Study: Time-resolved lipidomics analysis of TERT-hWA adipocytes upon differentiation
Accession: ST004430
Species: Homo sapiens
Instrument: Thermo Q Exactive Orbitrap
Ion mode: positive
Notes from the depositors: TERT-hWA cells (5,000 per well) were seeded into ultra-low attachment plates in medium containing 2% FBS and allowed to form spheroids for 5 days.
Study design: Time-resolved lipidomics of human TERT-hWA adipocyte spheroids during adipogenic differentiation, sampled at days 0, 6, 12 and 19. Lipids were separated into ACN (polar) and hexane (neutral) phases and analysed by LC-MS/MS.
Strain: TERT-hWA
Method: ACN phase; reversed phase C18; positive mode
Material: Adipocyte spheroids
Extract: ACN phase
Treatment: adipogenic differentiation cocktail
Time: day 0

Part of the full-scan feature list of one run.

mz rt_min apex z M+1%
468.8155 31.31 6.9e4 - -
357.2037 31.31 6.3e4 - -
300.2537 31.31 5.9e4 - -
305.1719 31.31 5.0e4 - -
341.1945 31.36 9.6e4 - -
328.2484 31.36 5.8e4 - -
268.1991 31.36 5.5e4 - -
330.1912 31.36 4.9e4 - -
554.1767 31.40 1.2e5 1 41
265.1049 31.40 7.2e4 - -
352.2339 31.40 7.1e4 - -
290.2775 31.40 4.7e4 - -
300.1809 31.45 6.5e4 - -
295.9426 31.45 6.2e4 - -
563.3708 31.45 6.2e4 - -
330.2640 31.45 6.0e4 - -
307.1890 31.45 5.4e4 - -
251.2006 31.49 1.3e5 - -
672.5261 31.49 6.7e4 - -
429.2616 31.53 1.4e5 - -
391.1076 31.53 1.3e5 - -
385.1841 31.53 1.2e5 - -
385.2354 31.53 1.0e5 - -
371.1013 31.53 7.7e4 - -
346.0319 31.53 6.4e4 - -
469.3935 31.58 1.1e5 - -
421.8889 31.58 4.8e4 - -
325.1627 31.62 1.3e5 - -
278.1317 31.62 9.9e4 - -
271.2271 31.62 7.1e4 - -
290.9525 31.62 6.5e4 - -
310.2005 31.62 6.4e4 - -
429.3194 31.62 6.0e4 - -
323.1821 31.62 6.0e4 - -
585.4771 31.62 5.1e4 - -
344.8661 31.67 1.5e5 - -
286.9075 31.67 1.1e5 - -
416.3741 31.67 7.0e4 - -
300.2169 31.67 6.5e4 - -
538.8003 31.67 6.1e4 - -
341.2672 31.67 5.7e4 - -
365.1936 31.67 5.2e4 - -
385.2928 31.67 4.8e4 - -
384.2081 31.71 1.5e5 - -
562.5205 31.71 7.7e4 - -
371.8850 31.71 4.8e4 - -
317.3054 31.75 9.7e4 - -
658.5108 31.80 1.4e5 - -
628.5001 31.80 1.1e5 - -
567.3219 31.84 1.4e5 - -
344.2279 31.84 1.3e5 - -
332.9993 31.84 1.1e5 - -
330.2641 31.84 5.7e4 - -
410.9402 31.84 4.9e4 - -
750.7941 31.89 1.0e5 - -
341.9300 31.89 8.5e4 - -
670.8380 31.89 7.9e4 - -
367.2101 31.89 6.1e4 - -
286.2743 31.89 5.4e4 - -
319.2845 31.93 6.8e4 - -
448.3507 31.93 6.0e4 - -
317.1361 31.97 9.4e4 - -
321.2056 31.97 8.0e4 - -
288.2172 31.97 6.5e4 - -
300.1137 31.97 6.0e4 - -
291.1567 31.97 5.6e4 - -
402.3581 31.97 5.4e4 - -
833.2413 31.97 4.7e4 - -
323.1469 32.02 1.3e5 - -
367.1731 32.02 9.8e4 - -
288.2254 32.02 8.1e4 - -
400.2974 32.02 8.0e4 - -
285.1692 32.02 7.8e4 - -
601.4719 32.02 6.2e4 - -
311.2946 32.02 6.1e4 - -
307.1520 32.02 5.7e4 - -
439.2312 32.02 5.1e4 - -
331.2235 32.06 1.0e5 - -
251.1635 32.06 1.0e5 - -
337.2351 32.06 1.0e5 - -
385.1542 32.06 9.4e4 - -
255.1211 32.06 8.4e4 - -
478.9273 32.06 7.3e4 - -
272.2224 32.06 7.3e4 - -
389.1122 32.06 6.7e4 - -
463.1313 32.06 6.2e4 - -
304.2123 32.06 5.9e4 - -
334.2952 32.06 5.5e4 - -
359.8591 32.06 5.3e4 - -
644.4953 32.11 1.1e5 - -
281.1363 32.11 1.1e5 - -
311.1844 32.11 9.5e4 - -
684.8039 32.11 7.5e4 - -
326.2543 32.11 6.6e4 - -
279.1802 32.11 6.1e4 - -
353.2302 32.11 5.9e4 - -
281.0997 32.11 5.6e4 - -
585.4768 32.11 5.0e4 - -
628.1939 32.15 5.9e4 - -
283.1754 32.15 5.3e4 - -
505.8636 32.19 1.5e5 - -
353.1939 32.19 7.2e4 - -
738.8256 32.19 6.6e4 - -
381.1889 32.24 1.0e5 - -
818.7811 32.24 6.8e4 - -
290.1959 32.24 6.5e4 - -
281.2108 32.24 6.4e4 - -
380.2283 32.24 6.0e4 - -
352.2338 32.24 5.7e4 - -
555.1770 32.24 5.3e4 - -
297.1313 32.28 1.2e5 - -
253.1050 32.28 7.5e4 - -
295.1899 32.28 6.5e4 - -
736.5435 32.28 5.3e4 - -
260.1940 32.33 1.0e5 - -
497.4249 32.33 9.0e4 - -
397.1839 32.33 8.4e4 - -
568.3252 32.33 6.1e4 - -
477.3326 32.33 6.0e4 - -
277.1779 32.37 7.4e4 - -
616.8162 32.42 1.0e5 - -
335.1748 32.42 9.7e4 - -
488.9562 32.42 9.6e4 - -
478.1788 32.42 9.2e4 - -
383.1687 32.42 8.9e4 - -
337.1625 32.42 7.3e4 - -
563.3704 32.42 5.3e4 - -
641.8382 32.46 9.9e4 - -
456.2302 32.46 6.7e4 - -
305.2454 32.46 6.5e4 - -
306.2424 32.46 6.1e4 - -
560.5217 32.46 6.0e4 - -
495.8342 32.46 5.8e4 - -
262.0506 32.50 1.5e5 - -
311.2561 32.50 1.3e5 - -
573.8508 32.50 1.2e5 - -
388.2546 32.50 8.5e4 - -
261.1101 32.59 1.5e5 - -
694.8325 32.59 1.5e5 - -
413.8851 32.59 1.5e5 - -
277.9104 32.59 1.5e5 - -
457.2776 32.59 1.5e5 - -
762.8203 32.59 1.4e5 - -
284.3313 32.59 1.4e5 - -
313.2356 32.59 1.3e5 - -
355.2813 32.59 1.2e5 - -
345.8978 32.59 1.2e5 - -
787.8410 32.59 1.2e5 - -
259.1524 32.59 1.2e5 - -
257.1368 32.59 1.2e5 - -
830.8077 32.59 1.2e5 - -
816.8414 32.59 1.2e5 - -
365.1057 32.59 1.1e5 - -
399.3084 32.59 1.1e5 - -
1100.7574 32.59 1.1e5 - -
352.9834 32.59 1.0e5 - -
855.8272 32.59 9.8e4 - -
556.9440 32.59 9.3e4 - -
271.1897 32.59 8.7e4 - -
898.7944 32.59 7.0e4 - -
341.2667 32.59 6.4e4 - -
269.0745 32.59 6.3e4 - -
1043.3030 32.64 1.5e5 2 153
443.3346 32.64 1.5e5 - -
261.1311 32.64 1.4e5 - -
270.9778 32.64 1.1e5 - -
1071.7803 32.64 1.1e5 - -
315.1787 32.64 1.1e5 - -
884.8295 32.64 9.1e4 - -
429.3192 32.64 9.1e4 - -
481.8730 32.64 9.0e4 - -
331.2102 32.64 9.0e4 - -
334.2225 32.64 8.0e4 - -
328.1142 32.64 7.8e4 - -
949.3124 32.64 6.1e4 - -
1085.2864 32.64 6.1e4 - -
827.8402 32.64 6.0e4 - -
912.7817 32.68 1.5e5 - -
854.8132 32.68 1.5e5 - -
948.8077 32.68 1.5e5 - -
990.7885 32.68 1.4e5 - -
922.8007 32.68 1.3e5 1 73
909.8026 32.68 1.3e5 - -
671.8482 32.68 1.3e5 - -
773.8288 32.68 1.2e5 - -
875.8099 32.68 1.2e5 1 53
943.7981 32.68 1.1e5 - -
264.9285 32.68 1.1e5 - -
358.2508 32.68 1.0e5 - -
980.7683 32.68 9.7e4 - -
1016.7951 32.68 9.3e4 - -
346.0096 32.68 9.2e4 - -
1050.7912 32.68 8.8e4 - -
1045.7765 32.68 8.3e4 - -
604.8664 32.68 7.3e4 - -
637.8547 32.68 7.3e4 - -
315.0844 32.68 6.1e4 - -
1126.7637 32.68 5.9e4 - -
276.1920 32.72 1.3e5 - -
252.1445 32.72 8.4e4 - -
399.1784 32.72 5.3e4 - -
985.7798 32.72 4.6e4 - -
781.8168 32.72 4.4e4 - -
339.1209 32.77 2.4e4 - -
314.0979 32.81 4.0e4 - -
252.1600 32.81 3.3e4 - -
850.7973 32.81 2.6e4 - -
442.8704 32.86 8.3e4 - -
578.8455 32.86 6.3e4 - -
646.8328 32.86 4.8e4 - -
714.8205 32.86 4.0e4 - -
782.8091 32.86 3.5e4 - -
918.7838 32.86 2.4e4 - -
648.8276 32.86 2.4e4 - -
580.8409 32.86 2.3e4 - -
656.8080 32.86 2.1e4 - -
306.8952 32.90 8.9e4 - -
510.8580 32.90 7.9e4 - -
374.8827 32.90 6.7e4 - -
308.8906 32.90 3.5e4 - -
444.8656 32.90 3.3e4 - -
512.8533 32.90 2.9e4 - -
822.8001 32.90 1.7e4 - -
505.8625 32.90 1.6e4 - -
720.7772 32.90 1.5e4 - -
709.8225 32.90 1.5e4 - -
641.8369 32.90 1.4e4 - -
618.8394 32.95 2.9e4 - -
628.8603 32.95 2.8e4 - -
516.8149 32.95 2.5e4 - -
754.8134 32.95 2.2e4 - -
698.7931 32.95 2.0e4 - -
584.8025 32.95 2.0e4 - -
652.7898 32.95 2.0e4 - -
576.8458 32.95 1.9e4 - -
766.7797 32.95 1.9e4 - -
918.7401 32.95 1.8e4 - -
764.8342 32.95 1.7e4 - -
439.8733 32.95 1.7e4 - -
890.7860 32.95 1.6e4 - -
274.9426 32.95 1.5e4 - -
507.8612 32.95 1.5e4 - -
272.9451 32.99 9.5e4 - -
482.8652 32.99 3.7e4 - -
714.7786 32.99 3.2e4 - -
448.8273 32.99 2.8e4 - -
782.7652 32.99 2.7e4 - -
630.8061 32.99 2.5e4 - -
266.1015 32.99 2.4e4 - -
850.7517 32.99 2.4e4 - -
686.8265 32.99 2.4e4 - -
303.8978 32.99 2.2e4 - -
437.8750 32.99 1.6e4 - -
302.8917 32.99 1.5e4 - -
534.8673 32.99 1.3e4 - -
371.8856 32.99 1.3e4 - -
564.8157 32.99 1.2e4 - -
496.8280 32.99 1.1e4 - -
510.8161 33.04 7.4e4 - -
578.8039 33.04 6.1e4 - -
646.7918 33.04 4.9e4 - -
494.8309 33.04 3.8e4 - -
562.8188 33.04 3.5e4 - -
550.8522 33.04 3.4e4 - -
380.8396 33.04 2.8e4 - -
312.8519 33.04 2.2e4 - -
696.8468 33.04 2.0e4 - -
770.7929 33.04 1.6e4 - -
526.7897 33.04 1.5e4 - -
636.7628 33.04 1.4e4 - -
838.7795 33.04 1.3e4 - -
369.8873 33.04 1.2e4 - -
718.7777 33.04 1.2e4 - -
370.8784 33.04 1.1e4 - -
312.1661 33.04 1.0e4 - -
445.8301 33.04 1.0e4 - -
788.7210 33.04 1.0e4 - -
390.8142 33.08 1.6e4 - -
458.8020 33.08 1.5e4 - -
650.7901 33.08 1.3e4 - -
398.8917 33.08 1.2e4 - -
760.7693 33.08 1.2e4 - -
522.7719 33.08 1.1e4 - -
348.8867 33.08 1.0e4 - -
330.9037 33.08 9.7e3 - -
414.8779 33.13 4.8e4 - -
420.8342 33.13 2.7e4 - -
584.7611 33.13 2.5e4 - -
652.7493 33.13 1.7e4 - -
404.8485 33.13 1.5e4 - -
376.8355 33.13 1.1e4 - -
776.7505 33.13 1.1e4 - -
262.9161 33.13 1.0e4 - -
278.9016 33.18 6.1e4 - -
346.8896 33.18 6.1e4 - -
285.8911 33.18 1.3e4 - -
538.8787 33.18 1.1e4 - -
352.8458 33.22 3.9e4 - -
386.7959 33.22 1.5e4 - -
454.7836 33.22 1.3e4 - -
377.8416 33.22 1.1e4 - -
574.7320 33.22 9.7e3 - -
265.1804 33.22 8.6e3 - -
330.8635 33.27 3.1e4 - -
470.8918 33.27 1.5e4 - -
544.8339 33.27 1.4e4 - -
428.7974 33.27 1.0e4 - -
251.9407 33.27 1.0e4 - -
354.8429 33.27 9.3e3 - -
270.9717 33.31 2.7e4 - -
476.8487 33.31 1.6e4 - -
646.7303 33.31 1.4e4 - -
408.8598 33.31 1.1e4 - -
351.8548 33.31 1.1e4 - -
338.2184 33.31 9.1e3 - -
372.2389 33.31 7.1e3 - -
280.8988 33.36 1.1e4 - -
279.9024 33.36 8.1e3 - -
388.2347 33.40 1.0e4 - -
309.8545 33.40 9.7e3 - -
442.8837 33.40 8.6e3 - -
472.7952 33.45 1.5e4 - -
612.8231 33.45 1.1e4 - -
374.2182 33.45 1.1e4 - -
420.9013 33.45 9.1e3 - -
618.7780 33.45 8.7e3 - -
714.7192 33.50 9.8e3 - -
525.8646 33.54 1.6e4 - -
334.9155 33.54 1.4e4 - -
258.9301 33.54 1.3e4 - -
638.7024 33.54 1.2e4 - -
497.8324 33.54 1.0e4 - -
404.8080 33.54 9.5e3 - -
381.8994 33.54 9.4e3 - -
622.8438 33.54 9.3e3 - -
622.7385 33.58 1.4e4 - -
660.6846 33.58 1.2e4 - -
482.8036 33.58 9.0e3 - -
302.2696 33.58 8.4e3 - -
518.7518 33.63 2.1e4 - -
336.2024 33.63 1.3e4 - -
526.7669 33.63 1.0e4 - -
316.9294 33.63 9.8e3 - -
476.3078 33.63 9.7e3 - -
328.1512 33.63 9.0e3 - -
392.2293 33.63 7.3e3 - -
338.9245 33.68 1.7e4 - -
283.8674 33.68 9.9e3 - -
356.8493 33.68 9.1e3 - -
698.7337 33.68 8.6e3 - -
292.9427 33.72 1.8e4 - -
726.6317 33.72 1.2e4 - -
634.7578 33.72 1.2e4 - -
282.1707 33.72 1.0e4 - -
376.8212 33.72 1.0e4 - -
514.7554 33.72 1.0e4 - -
409.8494 33.72 1.0e4 - -
316.0025 33.72 9.7e3 - -
354.9366 33.72 9.3e3 - -
384.2964 33.72 8.5e3 - -
594.7159 33.72 8.3e3 - -
491.3102 33.72 8.0e3 - -
370.8188 33.77 1.2e4 - -
260.0019 33.77 1.0e4 - -
624.7333 33.77 1.0e4 - -
702.7441 33.77 8.1e3 - -
498.7833 33.81 1.5e4 - -
342.9633 33.81 1.2e4 - -
347.9654 33.81 9.9e3 - -
402.2497 33.81 9.3e3 - -
416.9075 33.86 1.3e4 - -
341.8620 33.86 1.1e4 - -
302.1601 33.86 9.1e3 - -
282.9056 33.90 1.5e4 - -
704.6490 33.90 1.2e4 - -
280.1756 33.90 1.1e4 - -
446.7658 33.90 1.1e4 - -
324.2024 33.90 9.5e3 - -
307.2474 33.90 9.0e3 - -
305.9936 33.90 8.6e3 - -
688.6823 33.90 8.4e3 - -
296.8747 33.95 1.1e4 - -
433.8201 33.95 1.0e4 - -
338.2544 33.95 9.1e3 - -
566.7706 33.99 1.7e4 - -
439.8299 33.99 1.6e4 - -
315.9087 33.99 1.4e4 - -
325.8969 33.99 1.2e4 - -
453.8008 33.99 1.1e4 - -
366.2496 33.99 1.0e4 - -
389.9467 33.99 9.4e3 - -
692.7766 34.04 1.1e4 - -
578.6898 34.04 1.1e4 - -
302.9217 34.04 8.9e3 - -
356.2438 34.04 8.3e3 - -
550.7869 34.09 1.0e4 - -
368.2651 34.09 9.7e3 - -
568.7138 34.09 9.4e3 - -
556.7077 34.13 1.2e4 - -
360.9062 34.13 1.0e4 - -
